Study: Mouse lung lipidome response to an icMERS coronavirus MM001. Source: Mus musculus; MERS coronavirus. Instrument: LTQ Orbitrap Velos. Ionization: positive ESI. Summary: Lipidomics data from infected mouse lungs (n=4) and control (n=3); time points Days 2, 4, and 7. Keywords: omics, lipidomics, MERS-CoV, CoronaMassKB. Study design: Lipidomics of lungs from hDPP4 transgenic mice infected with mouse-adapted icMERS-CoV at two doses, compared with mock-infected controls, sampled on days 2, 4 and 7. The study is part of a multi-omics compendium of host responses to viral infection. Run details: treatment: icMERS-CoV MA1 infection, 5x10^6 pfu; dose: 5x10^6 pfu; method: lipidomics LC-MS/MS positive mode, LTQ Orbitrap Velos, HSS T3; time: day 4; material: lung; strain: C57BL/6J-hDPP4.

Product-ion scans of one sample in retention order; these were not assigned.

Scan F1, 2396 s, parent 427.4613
strong (>30%): 269.1903 315.2490 409.4681
medium (5-30%): 111.1048 129.0907 165.1592 185.1703 203.2043 205.1050 217.2050 287.3089 297.2966 353.3479 367.3907 369.3864 371.3405 381.4529 391.4131 410.3924
weak (<5%): 147.0986 229.1978 231.0085 283.2975 301.2829 311.3248 313.3523 365.3819 399.4522

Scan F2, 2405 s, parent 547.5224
strong (>30%): 210.2279 530.6279
medium (5-30%): 227.2364 529.5517
weak (<5%): 512.5899 531.6019

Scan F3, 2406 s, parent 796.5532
strong (>30%): 184.0670 778.6278
medium (5-30%): 227.2614 613.5607 655.6133 737.5760
weak (<5%): 540.5020 601.7242 624.7606 637.7029 684.5670 735.6498 738.8314 753.7189 760.7137 779.6233

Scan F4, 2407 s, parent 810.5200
strong (>30%): 625.6571
medium (5-30%): 184.0475 623.6464 624.6731 669.6610 792.6724
weak (<5%): 712.6937 751.7266 793.7129

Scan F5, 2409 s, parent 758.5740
strong (>30%): 184.0187 573.5635
medium (5-30%): 281.0339 429.0733 503.1769 617.6193 699.5842 740.6801
weak (<5%): 341.2049 355.0501 502.4124 504.2104 615.5144 698.5909 741.6748

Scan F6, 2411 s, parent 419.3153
strong (>30%): 127.0983 149.0381 275.1284
medium (5-30%): 293.2164

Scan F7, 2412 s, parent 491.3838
strong (>30%): 473.4950
medium (5-30%): 333.3964 431.4733 433.4609 434.5216 435.4070 455.4181 474.4939
weak (<5%): 125.0505 127.1148 237.2390 322.3881 335.7285 361.1964 369.3315 379.6949 394.8192 403.4420 404.4857 449.4076 456.4558 475.3253 482.9295 483.5603

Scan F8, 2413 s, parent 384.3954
strong (>30%): 91.0956 93.1169 97.1313 105.0624 109.1228 117.1333 129.1250 133.1201 147.0547 159.1967 169.0991 171.1622 175.1539 185.1042 187.2003 199.1078 211.2198 217.1863 227.2352 241.2605 255.2647 259.2623 271.1944 273.3339 283.3408 293.2482 325.2838 327.3811

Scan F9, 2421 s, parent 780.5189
strong (>30%): 184.0854 639.6113 762.6023
medium (5-30%): 392.4476 417.4055 517.5640 667.3647 719.5455 721.6088
weak (<5%): 264.1202 313.3630 364.3895 540.3265 597.6982 621.5878 640.5658 682.7460 720.6760 722.7026 737.6913 763.7300

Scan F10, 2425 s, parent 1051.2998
strong (>30%): 1033.7935
medium (5-30%): 421.5078 545.5332 571.4321 633.4711 668.6489 703.7347 781.8391 789.2334 805.9233 829.6592 866.5806 869.7946 879.5530 889.8802 947.5967 950.3658 953.7220 963.5428 964.9104 991.7463 1005.9758 1007.9192 1015.8500 1019.8152 1032.7296 1035.1353 1042.6522

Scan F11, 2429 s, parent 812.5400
strong (>30%): 627.6399 794.6692
medium (5-30%): 184.0311 671.6794 714.6652 725.7178 753.6610 795.6240
weak (<5%): 185.1489 208.0613 341.4002 605.8285 625.7923 653.8774 688.6263 700.6641 736.7137 754.7073 780.7804

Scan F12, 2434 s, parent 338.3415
strong (>30%): 123.1448 135.1368 149.1865 170.0901 184.2362 198.2342 212.2098 254.3206
medium (5-30%): 137.1584 296.3391 304.3773

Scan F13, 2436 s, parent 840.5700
strong (>30%): 655.6903 822.7096
medium (5-30%): 184.1219 524.5105 660.6711 699.6129 781.6603 804.7494 806.6937
weak (<5%): 385.4517 392.4075 437.3115 438.4117 509.4672 510.3460 623.6838 700.6245 742.5480 752.7416 754.7715 755.6663 763.7573 780.7612 797.8273 808.8046 822.0614 823.5095

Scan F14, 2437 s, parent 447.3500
strong (>30%): 141.1241 289.1644 307.1883 429.4792
medium (5-30%): 85.0889 149.0743 219.2654 290.3424 291.3221 391.3110 411.4827 430.4025 431.2523
weak (<5%): 137.1396 139.1482 177.2265 178.0922 179.1449 193.2025 221.2163 235.1843 293.3563 319.2788 349.3364 372.3318 403.2090 418.7973 428.2021

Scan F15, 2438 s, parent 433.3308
strong (>30%): 85.0924 127.1075 141.0850 275.0845 289.1359 293.2112 307.2027
medium (5-30%): 149.0674 320.9236 322.8174 415.3943 416.3358
weak (<5%): 83.0982 287.7601 319.0374 377.2996

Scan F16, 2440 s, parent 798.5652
strong (>30%): 780.7076
medium (5-30%): 184.1103 657.7185
weak (<5%): 739.6240

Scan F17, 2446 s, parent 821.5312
strong (>30%): 184.0731
medium (5-30%): 185.0767 339.2888 385.2751 638.4830 762.4756
weak (<5%): 124.9998 311.2356 637.4771 680.4880 821.5237

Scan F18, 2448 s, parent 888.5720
strong (>30%): 703.6887 801.5758 829.6018 870.6021
medium (5-30%): 184.1624 584.2837 606.5327 608.2836 662.6920 673.5648 681.5422 705.5382 744.6036 747.5930 755.7394 757.6924 790.4041 800.2557 811.5339 814.6221 825.6650 826.8043 828.5758 852.8459 854.8914 856.7947 871.7189 879.3933

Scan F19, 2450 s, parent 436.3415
strong (>30%): 391.3294
medium (5-30%): 418.4641 419.4338
weak (<5%): 323.0847 377.4105

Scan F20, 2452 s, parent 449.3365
strong (>30%): 431.4874
medium (5-30%): 123.1286 165.1800 391.3829 403.4113 432.4121
weak (<5%): 137.1221 151.1881 155.1306 291.3326 293.2705 309.3704 329.2415 369.4105 371.3268 379.4393 392.3665 393.6572 412.2104 417.4910 419.4756 421.6871

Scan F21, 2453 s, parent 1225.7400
strong (>30%): 1208.0688
medium (5-30%): 563.0023 603.4301 623.5913 700.7782 745.9359 755.8154 759.6226 761.8853 769.6995 793.7592 912.8134 920.5817 975.7526 1007.2914 1022.7753 1024.9713 1095.6521 1098.0575 1110.9283 1116.6432 1133.4772 1165.7787 1166.3799 1168.0540 1181.8267 1187.8154 1193.8972

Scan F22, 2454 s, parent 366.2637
strong (>30%): 100.1308 284.3502 310.3505 348.3642 349.3295
medium (5-30%): 226.2658 240.2136 278.2972 305.7253 306.3511 307.3408 309.2298 321.3931 338.3721
weak (<5%): 140.1389 154.0926 193.1744 204.2191 234.2815 238.2685 254.2171 260.9701 279.2283 281.3220 292.3330 299.8882 312.3895 337.4190

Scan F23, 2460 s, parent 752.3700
strong (>30%): 184.0936 364.3830 389.4447 392.3647 611.6163 692.5857 693.5798 734.6512
medium (5-30%): 342.4244 361.2730 390.4089 415.4115 458.3959 482.5061 520.6799 585.5861 622.4537 654.4949 665.5394 691.6609 694.7587 708.7332 709.8010 716.7740 717.8057 720.7612 733.7349 735.5752

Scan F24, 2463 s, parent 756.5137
strong (>30%): 697.5575 738.6292
medium (5-30%): 184.0289 364.2645 516.3379 536.4730 573.6652 615.5771 739.6327
weak (<5%): 393.3920 438.4322 498.3684 500.2615 518.4113 698.6743 720.7264

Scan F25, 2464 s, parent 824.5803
strong (>30%): 184.0412 806.7230
medium (5-30%): 683.7260 764.9657 765.7358 788.7817
weak (<5%): 185.0536 433.1772 558.4338 639.6576 641.7561 665.6499 668.5181 736.6853 739.6881 747.7129 763.8704 766.7395 781.6738 790.8108 792.7297 807.8154

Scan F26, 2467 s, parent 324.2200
strong (>30%): 123.0804 149.0232 194.8157 306.1707

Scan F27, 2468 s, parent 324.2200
strong (>30%): 279.2295 306.2603
medium (5-30%): 264.2418 307.1235
weak (<5%): 210.2089 239.2549 266.2959 280.0344 283.3444 288.3272 289.3581 308.0752

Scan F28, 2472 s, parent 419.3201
strong (>30%): 149.0232
medium (5-30%): 153.0544 360.8393
weak (<5%): 109.1012 123.1168 419.3243

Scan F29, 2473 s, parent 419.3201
strong (>30%): 149.0406 275.1304
medium (5-30%): 127.1285 293.2132 401.3937
weak (<5%): 289.1585 402.4084

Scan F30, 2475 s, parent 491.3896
strong (>30%): 473.4926
medium (5-30%): 417.4635 431.5239 434.5169 474.4179 483.0229
weak (<5%): 123.1176 151.1450 165.2079 179.1235 207.1611 341.3108 357.3423 361.3994 371.3931 403.3083 428.3358 432.6862 435.4224 443.5066 449.4915 455.5325 456.4948 459.6620 463.6736

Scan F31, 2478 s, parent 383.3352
strong (>30%): 247.2006 365.3159 366.3531
medium (5-30%): 135.1069 137.1342 159.1664 161.1807 163.1402 229.1567 243.1425 253.2838 257.2479 267.2254 271.3301 299.3486 301.3247 309.2864 323.3878 325.3607 327.2041 341.3716 347.3739 355.3924
weak (<5%): 175.2242 211.2013 239.2035 287.3421 338.2148

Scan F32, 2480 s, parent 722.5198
strong (>30%): 359.2612 364.2678 704.6321
medium (5-30%): 267.1970 581.5715 705.5942
weak (<5%): 201.1245 364.9177 662.5623

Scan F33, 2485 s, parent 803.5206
strong (>30%): 184.0730 339.2886
medium (5-30%): 185.0764 293.2259 311.2355 385.2729 662.4821 803.5245
weak (<5%): 95.0855 121.1014 124.9997 155.0094 186.0775 213.1637 269.2259 465.2419 644.4674 679.5009 760.4633

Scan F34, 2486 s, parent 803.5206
strong (>30%): 785.7148
medium (5-30%): 184.0759 311.3431 339.3669 385.3784 465.4195 662.8102 760.7042
weak (<5%): 184.9810 293.3427 475.3900 618.7860 649.7268 679.6394 680.6803 729.6237 743.9122 744.7064 767.8245 769.8134 786.5485

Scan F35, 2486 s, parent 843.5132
strong (>30%): 184.0730 339.2889 459.2477 505.2316
medium (5-30%): 120.9660 176.9920 185.0763 195.0025 385.2731 407.2550 425.2657 441.2374 487.2217
weak (<5%): 91.0543 93.0699 95.0855 104.1069 105.0700 107.0855 109.1012 119.0854 121.1009 124.9997 131.0857 361.2702 379.2822 507.2452

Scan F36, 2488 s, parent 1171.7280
strong (>30%): 1084.7223 1127.8605 1154.0018
medium (5-30%): 555.2142 597.3303 698.6574 713.6485 766.4357 769.2633 780.8010 811.5796 815.5413 819.5371 845.8167 873.8409 906.5634 917.9038 927.8649 945.8436 1018.0431 1073.8416 1110.6730 1111.7548 1113.1284 1135.7756 1136.5270 1139.7692 1154.9995

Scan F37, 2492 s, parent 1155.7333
strong (>30%): 1137.7152
medium (5-30%): 347.1897 516.2379 580.4160 625.4349 627.5409 679.7249 701.5652 713.6725 715.5652 792.5013 823.7167 863.6194 885.5350 894.4215 913.4814 915.8132 951.6312 985.9410 1054.0947 1060.7136 1081.9945 1095.7794 1096.7419 1108.1416 1111.8065 1123.8757 1139.1663

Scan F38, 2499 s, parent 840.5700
strong (>30%): 655.6981 822.7217
medium (5-30%): 184.1440 463.3961 485.3128 781.6572 804.7513 806.7178 823.5703
weak (<5%): 478.4506 496.4755 524.5958 623.7416 639.7874 660.6230 699.0493 699.7892 728.6600 742.7739 753.6523 780.4905 782.7043 796.6554 805.8066 808.7725 831.9493

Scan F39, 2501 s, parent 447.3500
strong (>30%): 141.1308 289.1590 307.2646 429.4551
medium (5-30%): 99.1114 149.1566 431.2390
weak (<5%): 83.1027 167.0296 177.2049 286.8700 287.9711 290.0229 321.3750 389.4401 401.3771

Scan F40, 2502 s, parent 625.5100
strong (>30%): 313.3604 314.3702 315.3428 339.3935 368.4254 567.6815 569.4097 607.5716 608.4772
medium (5-30%): 145.0548 147.1694 155.1353 157.1291 169.0898 184.2351 185.2115 201.2513 202.2502 213.1772 223.2265 239.1846 253.2229 267.2305 299.2748 345.3728 369.4536 513.5186 565.4265

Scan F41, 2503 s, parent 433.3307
strong (>30%): 85.0897 127.1159 141.0792 275.1325 289.1835
medium (5-30%): 149.0185 195.2280 288.2433 293.2418 307.2054 321.1562 323.0381 415.4779 416.3926
weak (<5%): 167.1169 276.1225

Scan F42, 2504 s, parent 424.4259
strong (>30%): 406.4730 407.4574
medium (5-30%): 364.4462 365.4428 366.4529 367.3632 378.4427 388.3601 396.4797
weak (<5%): 123.1030 233.2601 234.2305 293.9274 326.7314 349.3958 368.4481 369.4113 380.3813 383.4342 392.4283 394.4732 397.4602 415.8632

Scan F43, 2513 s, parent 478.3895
strong (>30%): 433.3739
medium (5-30%): 460.4364 461.4400
weak (<5%): 419.2917 432.6624 462.4363

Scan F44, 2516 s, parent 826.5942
strong (>30%): 641.6801 808.7207
medium (5-30%): 184.1004 508.5747 606.6980 646.6488 685.7202 790.7421 792.7972
weak (<5%): 442.3393 726.7014 767.6942 794.8416 809.5647

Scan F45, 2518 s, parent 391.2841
strong (>30%): 113.1252 149.0712 279.2193
medium (5-30%): 167.0561 261.1990
weak (<5%): 373.3400

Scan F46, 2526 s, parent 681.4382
strong (>30%): 663.6447 664.6992 673.1785
medium (5-30%): 342.2710 343.1974 369.3683 397.2707 401.2997 527.4003 530.5715 556.6569 557.6650 583.6453 593.7029 605.7026 607.3980 618.5364 621.3809 623.0070 623.7770 635.0170 635.8959 636.7697 638.5240 645.7371 649.8973 662.7560 670.3126

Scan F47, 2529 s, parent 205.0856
strong (>30%): 157.9234 158.1191 205.0884

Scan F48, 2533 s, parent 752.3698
strong (>30%): 184.1279 734.5321
medium (5-30%): 363.3826 364.3225 389.4572 392.3606 611.6826 654.8236 665.6019 692.7494 693.8154 735.6306
weak (<5%): 361.3926 441.2348 490.3971 496.6671 612.6960 634.4974 675.7000 678.4447 689.8076 691.7992 694.6555 708.7211 709.6613 717.6379 723.0443 731.3038

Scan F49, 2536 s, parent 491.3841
strong (>30%): 473.4614
medium (5-30%): 403.1454 417.3771 431.3193 432.3764 433.4580 435.4449 445.2660 446.4769 455.4684 474.4896
weak (<5%): 125.1465 151.1701 233.2471 271.3287 291.2806 309.0926 333.3648 347.3947 349.0795 365.7460 391.7439 404.1960 421.4009 434.3934 459.4693 463.3177 482.6794

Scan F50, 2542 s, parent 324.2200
strong (>30%): 279.2085 306.2670
medium (5-30%): 264.2295 307.3511
weak (<5%): 111.0597 121.0991 164.9245 181.1511 212.1417 224.2232 250.2264 254.2967 263.2587 265.2712 267.2836 268.2528 278.2940 280.2753 282.3305

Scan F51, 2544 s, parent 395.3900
strong (>30%): 109.1214 111.1232 123.1370 137.1688 149.1904 151.1104 165.2130 177.1832 337.3141
medium (5-30%): 139.1601 153.2021 163.2010 167.2192 181.2085 205.1065 247.2791 269.3389 319.3552 323.3855 325.3378 335.3212 350.4266 360.4120 367.4243
